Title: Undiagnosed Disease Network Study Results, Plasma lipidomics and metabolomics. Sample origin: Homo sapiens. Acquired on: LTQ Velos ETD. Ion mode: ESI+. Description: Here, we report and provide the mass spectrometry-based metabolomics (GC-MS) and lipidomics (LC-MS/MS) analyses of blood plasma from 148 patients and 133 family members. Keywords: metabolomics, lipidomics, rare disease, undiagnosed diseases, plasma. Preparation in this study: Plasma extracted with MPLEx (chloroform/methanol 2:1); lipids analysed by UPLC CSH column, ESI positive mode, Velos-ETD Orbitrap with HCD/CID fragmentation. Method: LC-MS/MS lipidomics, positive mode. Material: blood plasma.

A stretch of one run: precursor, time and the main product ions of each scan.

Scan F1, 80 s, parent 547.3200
(530.3112; 100)
(529.3172; 99)
(528.6005; 50)
(512.3499; 34)
(511.2368; 12)
(503.2291; 16)
(501.3650; 13)
(489.3592; 30)
(487.2306; 40)
(471.3351; 16)
(459.3181; 25)
(449.0869; 23)
(447.3896; 12)
(427.1757; 15)
(417.1802; 65)
(415.2952; 13)
(374.2227; 12)
(357.2244; 11)
(325.2268; 12)
(307.2394; 13)
(303.2649; 12)
(269.1164; 12)

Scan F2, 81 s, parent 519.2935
(510.1958; 8)
(502.2363; 50)
(501.1912; 100)
(484.2573; 22)
(483.2183; 7)
(475.4401; 8)
(474.8029; 8)
(461.2429; 19)
(459.1382; 19)
(457.3423; 7)
(447.2720; 6)
(431.1566; 11)
(421.1828; 16)
(419.2408; 7)
(405.3288; 7)
(399.2193; 6)
(389.2094; 10)
(387.2099; 7)
(333.2962; 5)
(289.1730; 7)
(280.2811; 6)
(262.0879; 9)

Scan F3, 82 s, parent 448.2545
(431.2208; 100)
(430.3650; 26)
(413.1161; 31)
(385.2027; 7)
(371.2033; 10)
(318.1577; 23)
(301.1662; 7)
(229.1058; 6)
(204.1406; 8)
(169.0373; 25)
(165.1258; 5)
(157.0463; 13)
(155.1000; 8)
(141.0982; 9)
(125.0865; 6)
(123.0566; 12)
(115.1341; 15)
(113.0225; 12)
(111.1440; 8)
(109.0857; 9)
(99.0649; 16)
(97.0709; 10)

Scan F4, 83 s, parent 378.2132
(378.2090; 100)
(361.1531; 72)
(360.2578; 59)
(343.2679; 21)
(334.3098; 10)
(318.1314; 9)
(315.1490; 7)
(256.9742; 13)
(248.2638; 18)
(171.0342; 12)
(157.1301; 36)
(141.1111; 17)
(137.1459; 9)
(125.0731; 7)
(123.0712; 17)
(115.0718; 32)
(113.1080; 20)
(111.0626; 26)
(109.1111; 8)
(101.0024; 17)
(99.0354; 49)
(97.0510; 36)

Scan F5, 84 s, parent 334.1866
(317.1581; 100)
(316.0693; 49)
(299.2296; 22)
(298.3337; 7)
(259.2283; 6)
(257.3143; 10)
(243.1873; 6)
(215.1861; 8)
(204.1325; 8)
(187.1090; 9)
(171.1184; 27)
(169.1166; 26)
(167.2004; 9)
(157.1082; 14)
(149.0687; 17)
(141.1691; 7)
(125.0587; 7)
(115.1187; 18)
(113.1215; 17)
(111.1359; 8)
(101.1360; 22)
(99.0481; 15)

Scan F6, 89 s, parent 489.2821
(480.8418; 100)
(477.9034; 8)
(472.2894; 63)
(471.2903; 61)
(454.2971; 14)
(453.3296; 11)
(445.3832; 6)
(443.3723; 9)
(431.3036; 13)
(429.3014; 12)
(415.2101; 5)
(412.3235; 4)
(401.1919; 14)
(391.1137; 11)
(361.2495; 5)
(359.2640; 10)
(357.3646; 5)
(317.0329; 4)
(287.1657; 5)
(285.2506; 4)
(253.1453; 4)
(211.1097; 8)

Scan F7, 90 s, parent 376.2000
(359.1697; 100)
(358.4079; 23)
(357.3428; 4)
(341.0983; 45)
(331.1624; 4)
(316.0092; 7)
(313.1684; 5)
(299.0984; 8)
(246.1842; 4)
(171.0732; 5)
(169.0240; 9)
(157.0575; 53)
(141.0852; 5)
(127.0668; 4)
(125.1099; 4)
(123.1153; 6)
(115.1300; 7)
(113.0100; 10)
(111.0583; 6)
(109.1235; 6)
(99.0170; 37)
(97.1345; 11)

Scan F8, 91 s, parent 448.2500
(431.2086; 100)
(430.3442; 25)
(413.1006; 35)
(385.1656; 6)
(373.2271; 6)
(371.2092; 13)
(318.1798; 32)
(204.2293; 6)
(187.1095; 6)
(169.0312; 21)
(157.1029; 12)
(155.1107; 6)
(141.0799; 8)
(139.0538; 6)
(125.0555; 6)
(123.1528; 13)
(115.0921; 10)
(113.0443; 11)
(111.0779; 9)
(109.0520; 11)
(99.0420; 13)
(97.0469; 12)

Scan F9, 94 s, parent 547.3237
(547.3227; 100)
(538.5186; 12)
(530.2296; 46)
(529.2596; 70)
(512.3292; 18)
(503.2797; 12)
(501.3884; 6)
(489.2785; 12)
(487.1426; 19)
(485.4571; 7)
(459.2117; 9)
(449.0400; 13)
(445.1641; 6)
(443.2532; 6)
(427.2168; 7)
(417.2251; 27)
(415.2029; 6)
(362.2068; 6)
(341.2495; 7)
(327.2778; 6)
(309.0710; 6)
(269.1502; 6)

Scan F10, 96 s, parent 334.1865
(317.1580; 100)
(316.2700; 41)
(299.0249; 21)
(292.1651; 5)
(290.1412; 7)
(257.1403; 7)
(215.2070; 11)
(204.1885; 6)
(203.1800; 5)
(171.1054; 20)
(169.1112; 30)
(167.1942; 10)
(157.1035; 16)
(149.0879; 14)
(141.0980; 5)
(131.1097; 5)
(115.1180; 23)
(113.0941; 15)
(111.1128; 8)
(109.0807; 10)
(101.0441; 24)
(99.0506; 17)

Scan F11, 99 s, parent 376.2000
(359.1841; 100)
(358.3803; 21)
(341.2011; 42)
(325.1020; 5)
(317.1326; 5)
(316.1666; 5)
(313.2146; 6)
(301.2033; 5)
(299.2831; 8)
(215.1158; 4)
(171.1029; 5)
(169.1574; 7)
(157.0548; 54)
(141.1057; 7)
(127.1322; 4)
(125.1282; 5)
(123.1023; 5)
(115.0885; 5)
(113.0519; 10)
(111.0476; 5)
(99.0656; 36)
(97.0712; 9)

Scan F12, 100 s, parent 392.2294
(384.3121; 9)
(375.1792; 100)
(374.3038; 69)
(357.2344; 41)
(341.1452; 13)
(332.2062; 8)
(329.2312; 8)
(315.0964; 8)
(262.1909; 9)
(169.0353; 9)
(167.1041; 9)
(157.0383; 32)
(141.1265; 9)
(127.0752; 11)
(123.0637; 8)
(115.0515; 13)
(113.0537; 24)
(111.1253; 9)
(109.1401; 9)
(101.1228; 10)
(99.0543; 30)
(97.0983; 15)

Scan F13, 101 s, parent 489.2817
(480.8509; 100)
(472.2426; 56)
(471.3086; 66)
(470.6619; 5)
(454.2250; 18)
(453.3097; 7)
(445.3377; 7)
(443.3597; 8)
(436.3767; 5)
(431.2900; 10)
(429.2240; 15)
(415.2345; 8)
(412.3733; 6)
(401.2312; 12)
(398.9697; 5)
(390.9765; 5)
(389.2550; 5)
(359.2543; 12)
(357.3092; 5)
(283.1464; 6)
(169.0996; 6)
(137.1103; 5)

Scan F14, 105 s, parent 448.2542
(431.2154; 100)
(430.3950; 33)
(413.2849; 35)
(388.2931; 8)
(371.1523; 13)
(318.2197; 36)
(227.1817; 8)
(204.1268; 12)
(187.1883; 7)
(171.0718; 7)
(169.0986; 27)
(157.0521; 16)
(141.0529; 10)
(125.1187; 7)
(123.0559; 11)
(115.0406; 13)
(113.0492; 12)
(111.0539; 9)
(109.1268; 12)
(101.1086; 7)
(99.1179; 16)
(97.0842; 12)

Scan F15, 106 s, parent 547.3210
(530.3841; 63)
(529.4517; 100)
(528.7178; 36)
(515.3375; 8)
(512.3245; 27)
(511.4236; 10)
(503.3316; 15)
(501.5318; 8)
(489.3709; 24)
(487.3226; 26)
(485.4659; 9)
(473.3507; 11)
(470.4340; 8)
(459.2570; 20)
(449.1223; 15)
(433.2954; 12)
(417.3767; 50)
(401.1776; 8)
(373.1342; 13)
(311.2769; 8)
(305.1733; 8)
(303.2029; 8)

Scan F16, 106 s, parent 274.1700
(257.1392; 35)
(257.1023; 4)
(239.1285; 100)
(239.0926; 4)
(221.1178; 36)
(211.1332; 41)
(203.1067; 4)
(196.1124; 3)
(193.1228; 47)
(183.1385; 6)
(183.1005; 3)
(175.1124; 3)
(170.0022; 6)
(169.1226; 12)
(169.0856; 3)
(165.1275; 4)
(113.0599; 25)
(111.0806; 17)
(111.0442; 9)
(109.0653; 6)
(101.0599; 8)
(98.9757; 6)

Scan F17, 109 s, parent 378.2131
(361.1452; 100)
(360.1466; 89)
(343.3098; 42)
(342.1895; 12)
(320.1699; 8)
(318.3201; 28)
(301.2692; 7)
(248.1350; 26)
(231.1874; 14)
(178.9973; 8)
(159.1244; 18)
(157.1562; 63)
(155.1999; 15)
(142.1712; 13)
(141.0595; 52)
(137.1557; 16)
(125.1152; 9)
(123.0511; 37)
(115.1471; 52)
(113.1037; 30)
(101.0334; 35)
(99.0585; 84)

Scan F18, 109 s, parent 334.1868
(317.1357; 100)
(316.1880; 45)
(299.1521; 21)
(298.1436; 8)
(215.1639; 12)
(204.2318; 11)
(170.9959; 21)
(169.0193; 22)
(167.0940; 19)
(157.1437; 18)
(155.0746; 8)
(148.9993; 14)
(141.0851; 12)
(125.0675; 7)
(123.0771; 9)
(115.1028; 29)
(113.0140; 14)
(111.1005; 9)
(109.1386; 13)
(101.0657; 25)
(99.0993; 15)
(97.0735; 30)

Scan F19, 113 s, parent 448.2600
(431.2346; 100)
(430.4138; 33)
(413.2687; 26)
(385.2694; 5)
(371.2384; 11)
(318.2216; 30)
(243.1330; 6)
(204.1502; 7)
(187.1148; 8)
(169.0702; 20)
(157.0384; 14)
(153.0587; 5)
(140.9883; 9)
(137.1737; 6)
(127.0688; 6)
(123.0698; 9)
(115.0737; 17)
(113.0998; 11)
(111.0971; 8)
(109.1202; 8)
(99.0885; 13)
(97.0858; 10)

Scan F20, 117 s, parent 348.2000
(331.2413; 100)
(330.2662; 45)
(320.2621; 3)
(313.1555; 18)
(312.3340; 7)
(304.2129; 4)
(302.3454; 5)
(288.2159; 4)
(285.1888; 6)
(272.9770; 4)
(229.1913; 4)
(185.1260; 5)
(169.0516; 11)
(157.1682; 7)
(127.0600; 5)
(123.0085; 5)
(115.1143; 7)
(113.0814; 12)
(111.1292; 6)
(109.0744; 4)
(99.1253; 7)
(97.1178; 8)

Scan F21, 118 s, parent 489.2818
(480.8335; 100)
(472.2291; 59)
(471.2854; 82)
(461.3648; 6)
(454.2958; 11)
(453.3020; 12)
(444.7842; 9)
(443.2223; 7)
(431.2635; 12)
(429.1461; 14)
(427.2320; 6)
(415.1279; 7)
(401.2908; 11)
(391.1459; 16)
(387.2103; 7)
(369.2015; 13)
(359.3145; 8)
(357.3413; 7)
(329.2812; 6)
(313.3567; 6)
(269.1546; 7)
(255.0534; 6)

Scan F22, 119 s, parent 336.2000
(318.2437; 45)
(318.2082; 100)
(318.1767; 62)
(297.1395; 29)
(229.8735; 32)
(200.8722; 33)
(164.1115; 42)
(138.0914; 56)
(123.0803; 82)
(115.0752; 44)
(113.0590; 37)
(101.0595; 53)
(99.0439; 63)
(97.0651; 56)
(95.0161; 36)

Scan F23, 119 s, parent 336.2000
(319.2437; 74)
(318.2682; 100)
(301.1332; 11)
(300.2105; 8)
(294.2757; 7)
(292.0729; 12)
(278.2295; 6)
(277.1626; 7)
(276.2681; 14)
(269.1509; 5)
(248.2278; 7)
(222.1743; 8)
(218.2200; 5)
(169.1791; 5)
(137.1559; 8)
(131.1203; 7)
(123.1259; 10)
(115.1031; 19)
(113.1076; 6)
(101.1270; 6)
(99.0992; 9)
(95.1230; 5)

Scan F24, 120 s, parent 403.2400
(386.2004; 72)
(385.1231; 100)
(368.2652; 12)
(367.3065; 11)
(361.3359; 5)
(359.3462; 6)
(358.2596; 7)
(357.2600; 16)
(345.1782; 7)
(343.2115; 20)
(329.1630; 22)
(326.2952; 9)
(311.1787; 6)
(305.0391; 12)
(303.1529; 7)
(289.2645; 6)
(284.3307; 7)
(283.3173; 23)
(273.1786; 5)
(271.1418; 10)
(255.2414; 6)
(197.1281; 7)

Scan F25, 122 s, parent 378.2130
(361.1740; 100)
(360.3717; 91)
(343.1919; 30)
(318.1059; 17)
(248.1873; 38)
(231.0971; 16)
(191.1182; 10)
(178.8278; 14)
(159.1731; 15)
(157.0743; 71)
(142.1304; 20)
(141.1375; 29)
(131.0924; 12)
(127.1561; 10)
(125.0489; 10)
(123.1038; 38)
(111.0642; 39)
(109.1211; 15)
(100.9846; 38)
(99.1064; 63)
(97.0553; 55)
(95.1100; 14)

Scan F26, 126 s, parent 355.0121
(337.0157; 57)
(310.9982; 14)
(309.6760; 2)
(309.0070; 100)
(294.9852; 55)
(293.0312; 36)
(265.0512; 3)
(251.0780; 2)
(247.1166; 15)
(239.0384; 6)
(229.1874; 2)

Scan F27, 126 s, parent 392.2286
(375.1983; 100)
(374.3044; 51)
(357.1403; 31)
(356.0570; 11)
(347.0751; 30)
(341.2585; 6)
(333.1252; 5)
(332.3418; 8)
(329.2143; 9)
(262.2498; 6)
(171.1249; 6)
(157.0500; 20)
(149.1530; 7)
(141.1231; 6)
(125.0896; 5)
(123.1369; 7)
(115.1301; 10)
(113.0685; 20)
(111.0877; 5)
(101.0715; 7)
(99.0248; 17)
(97.0593; 16)

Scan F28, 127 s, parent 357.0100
(338.9601; 54)
(313.0231; 14)
(311.7288; 3)
(311.0239; 100)
(310.1789; 4)
(297.0021; 52)
(296.1739; 2)
(294.9860; 44)
(267.0270; 3)
(253.0964; 2)
(247.1178; 14)
(241.0442; 6)
(229.1330; 2)

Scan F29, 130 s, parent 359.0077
(342.0606; 17)
(341.0232; 51)
(340.1421; 6)
(315.1928; 18)
(313.0064; 100)
(312.0235; 11)
(299.0298; 54)
(297.9762; 4)
(297.0630; 37)
(296.0518; 6)
(255.1221; 3)
(247.0610; 12)
(242.9774; 10)

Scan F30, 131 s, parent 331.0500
(313.1553; 3)
(287.0147; 100)
(269.0520; 12)
(225.0044; 4)
